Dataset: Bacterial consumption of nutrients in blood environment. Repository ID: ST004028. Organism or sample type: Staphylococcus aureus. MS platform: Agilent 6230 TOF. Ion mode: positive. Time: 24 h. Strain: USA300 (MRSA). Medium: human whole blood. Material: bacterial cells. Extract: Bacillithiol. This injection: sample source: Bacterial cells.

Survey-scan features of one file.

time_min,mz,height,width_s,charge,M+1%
13.05,437.576,1.3e4,6,3,82
13.05,311.144,1.2e4,7,-,-
13.05,116.530,1.0e4,6,-,-
13.05,323.184,8.0e3,7,-,-
13.07,403.895,4.9e4,7,-,-
13.07,265.109,4.0e4,88,-,-
13.07,149.598,3.2e4,6,-,-
13.07,141.034,2.2e4,34,-,-
13.07,605.330,2.1e4,7,2,59
13.07,352.210,1.8e4,6,-,-
13.07,307.099,1.5e4,8,-,-
13.07,318.185,1.4e4,5,-,-
13.07,404.562,1.4e4,5,-,-
13.07,496.617,1.4e4,6,3,70
13.07,511.600,8.8e3,5,-,-
13.07,232.110,8.7e3,24,-,-
13.07,268.128,8.6e3,11,-,-
13.08,498.951,4.2e4,8,3,85
13.08,404.218,3.9e4,9,-,-
13.08,256.129,2.1e4,6,-,-
13.08,366.229,2.0e4,7,-,-
13.08,747.914,1.8e4,6,2,76
13.08,234.809,1.6e4,6,-,-
13.08,351.706,1.5e4,5,-,-
13.08,235.140,1.5e4,8,-,-
13.08,330.711,1.2e4,5,-,-
13.08,316.193,1.0e4,4,-,-
13.08,150.022,1.0e4,10,-,-
13.08,279.094,9.9e3,10,-,-
13.08,952.397,9.6e3,38,-,-
13.08,1041.444,7.9e3,47,-,-
13.10,127.122,2.9e4,12,-,-
13.10,216.156,1.6e4,6,-,-
13.10,560.976,1.2e4,8,3,105
13.10,303.088,9.9e3,29,-,-
13.10,270.115,9.3e3,7,-,-
13.10,323.046,8.9e3,15,-,-
13.10,165.016,8.9e3,10,-,-
13.10,300.205,8.8e3,7,-,-
13.10,467.595,8.5e3,4,-,-
13.12,103.089,4.0e4,30,-,-
13.12,229.115,3.0e4,10,-,-
13.12,249.105,1.0e4,9,-,-
13.13,182.070,2.9e4,67,-,-
13.13,493.781,1.6e4,7,2,54
13.13,216.052,1.1e4,10,-,-
13.15,329.525,3.0e4,8,3,57
13.15,147.165,3.0e4,6,-,-
13.15,215.115,1.9e4,6,-,-
13.15,132.101,1.1e4,23,-,-
13.15,270.119,8.6e3,9,-,-
13.15,556.280,7.9e3,55,-,-
13.17,372.213,5.1e4,8,3,64
13.17,557.809,4.6e4,8,2,60
13.17,123.018,2.0e4,14,-,-
13.17,239.185,1.6e4,14,-,-
13.17,524.297,1.3e4,7,3,80
13.17,241.808,1.3e4,6,-,-
13.17,362.209,1.2e4,7,-,-
13.17,427.562,1.2e4,6,-,-
13.17,857.337,1.1e4,6,-,-
13.17,779.782,9.3e3,12,-,-
13.17,144.629,8.0e3,8,-,-
13.18,621.861,3.3e4,8,2,66
13.18,451.244,1.8e4,9,3,56
13.18,568.802,1.2e4,6,2,66
13.18,303.243,1.1e4,7,-,-
13.18,453.581,9.8e3,8,-,-
13.18,305.105,9.4e3,8,-,-
13.18,428.931,8.4e3,6,-,-
13.20,586.342,2.2e4,8,2,59
13.20,649.675,1.5e4,9,3,101
13.20,551.030,1.4e4,14,-,-
13.20,208.147,1.2e4,7,-,-
13.20,612.340,9.3e3,5,-,-
13.20,1081.066,9.3e3,9,-,-
13.20,543.217,8.6e3,8,-,-
13.22,144.127,5.5e4,11,-,-
13.22,252.168,4.7e4,9,2,27
13.22,168.448,3.9e4,8,-,-
13.22,182.120,2.6e4,6,-,-
13.22,408.566,1.9e4,9,3,77
13.22,199.645,1.6e4,11,-,-
13.22,379.238,1.4e4,10,-,-
13.22,676.355,1.1e4,8,-,-
13.22,249.108,1.1e4,8,-,-
13.22,118.533,1.0e4,7,-,-
13.23,489.588,1.3e4,9,3,108
13.23,310.213,1.3e4,6,-,-
13.23,733.702,1.2e4,11,3,101
13.23,735.711,9.3e3,10,3,94
13.25,656.876,5.3e4,9,2,116
13.25,438.258,4.9e4,10,-,-
13.25,550.531,2.0e4,12,-,-
13.25,728.377,1.1e4,13,3,113
13.25,552.034,1.1e4,9,-,-
13.27,141.096,3.3e4,4,-,-
13.27,667.867,2.7e4,9,2,107
13.27,192.044,2.5e4,119,-,-
13.27,428.291,2.5e4,13,1,36
13.27,550.782,2.2e4,14,2,40
13.27,214.651,2.1e4,12,-,-
13.27,552.287,1.3e4,13,-,-
13.27,1081.567,1.2e4,10,2,70
13.27,675.852,1.1e4,7,-,-
13.27,678.859,8.9e3,6,2,132
13.27,964.471,8.2e3,278,-,-
13.28,195.159,1.9e4,11,-,-
13.28,328.176,1.6e4,5,-,-
13.28,216.064,1.1e4,11,-,-
13.28,756.365,9.8e3,10,-,-
13.28,323.043,9.2e3,23,-,-
13.28,200.031,9.1e3,19,-,-
13.28,744.345,9.0e3,15,-,-
13.28,277.098,8.5e3,14,-,-
13.28,438.378,7.8e3,12,-,-
13.30,219.121,3.5e4,8,3,34
13.30,229.122,2.4e4,76,-,-
13.30,279.120,9.5e3,9,-,-
13.30,857.657,9.0e3,18,-,-
13.30,238.114,8.9e3,29,-,-
13.30,305.113,8.5e3,11,-,-
13.32,178.122,1.9e4,7,-,-
13.32,430.565,1.5e4,10,-,-
13.32,779.695,1.4e4,18,-,-
13.32,176.040,7.9e3,9,-,-
13.33,245.237,3.7e4,9,-,-
13.33,395.908,2.8e4,9,3,66
13.33,295.154,2.1e4,15,-,-
13.33,257.138,1.4e4,6,-,-
13.33,430.905,1.1e4,9,3,76
13.33,645.339,1.0e4,8,-,-
13.33,656.332,8.2e3,8,-,-
13.33,593.350,8.1e3,5,-,-
13.35,215.119,2.0e4,23,-,-
13.35,280.496,1.9e4,8,3,48
13.35,198.110,9.9e3,8,-,-
13.37,419.585,2.5e4,9,-,-
13.37,237.104,2.2e4,11,-,-
13.37,419.930,1.7e4,6,-,-
13.37,420.247,1.6e4,8,-,-
13.37,293.140,1.6e4,20,-,-
13.37,327.131,1.1e4,10,-,-
13.37,443.268,9.5e3,7,3,91
13.37,477.260,8.1e3,4,-,-
13.38,318.510,2.0e4,8,3,52
13.38,454.246,1.6e4,11,3,62
13.38,307.104,1.6e4,34,-,-
13.38,320.213,1.5e4,6,-,-
13.38,477.926,1.3e4,8,3,99
13.38,281.145,1.0e4,11,-,-
13.40,203.226,4.3e4,9,-,-
13.40,213.807,2.5e4,8,-,-
13.40,214.139,1.7e4,8,-,-
13.40,309.133,1.0e4,17,-,-
13.40,779.867,9.2e3,22,-,-
13.40,265.171,9.1e3,10,-,-
13.40,279.126,8.9e3,8,-,-
13.42,236.099,1.3e4,8,-,-
13.42,132.100,1.2e4,27,-,-
13.42,952.394,1.1e4,147,-,-
13.42,216.221,9.2e3,6,-,-
13.43,281.662,1.1e4,7,-,-
13.43,257.132,1.1e4,124,-,-
13.43,573.300,8.7e3,5,-,-
13.45,375.212,2.2e4,9,3,56
13.45,223.091,1.8e4,24,-,-
13.45,562.311,1.7e4,11,2,60
13.45,394.234,1.1e4,5,-,-
13.45,262.103,8.5e3,7,-,-
13.45,606.319,8.2e3,7,-,-
13.47,779.732,3.2e4,14,3,104
13.47,475.451,1.9e4,11,-,-
13.47,242.237,1.8e4,5,-,-
13.47,598.512,1.5e4,11,-,-
13.47,752.651,1.0e4,6,-,-
13.47,983.852,1.0e4,7,-,-
13.47,425.294,9.0e3,10,-,-
13.48,467.046,2.6e4,10,-,-
13.48,631.341,2.5e4,10,-,-
13.48,738.144,2.4e4,11,2,57
13.48,737.893,1.6e4,14,2,135
13.48,598.310,1.4e4,13,-,-
13.48,467.647,1.4e4,8,-,-
13.48,590.815,1.3e4,8,-,-
13.48,752.399,1.1e4,8,-,-
13.48,579.558,1.1e4,7,-,-
13.48,991.196,9.1e3,10,-,-
13.48,744.126,8.8e3,6,-,-
13.48,841.786,8.4e3,7,-,-
13.48,598.108,8.2e3,8,-,-
13.50,626.337,5.5e4,10,2,74
13.50,772.408,3.9e4,10,3,131
13.50,585.306,3.4e4,10,2,46
13.50,777.731,3.3e4,10,3,130
13.50,637.329,3.3e4,10,2,59
13.50,417.898,3.1e4,10,3,70
13.50,584.304,3.0e4,11,-,-
13.50,313.677,2.1e4,10,-,-
13.50,451.305,2.0e4,8,-,-
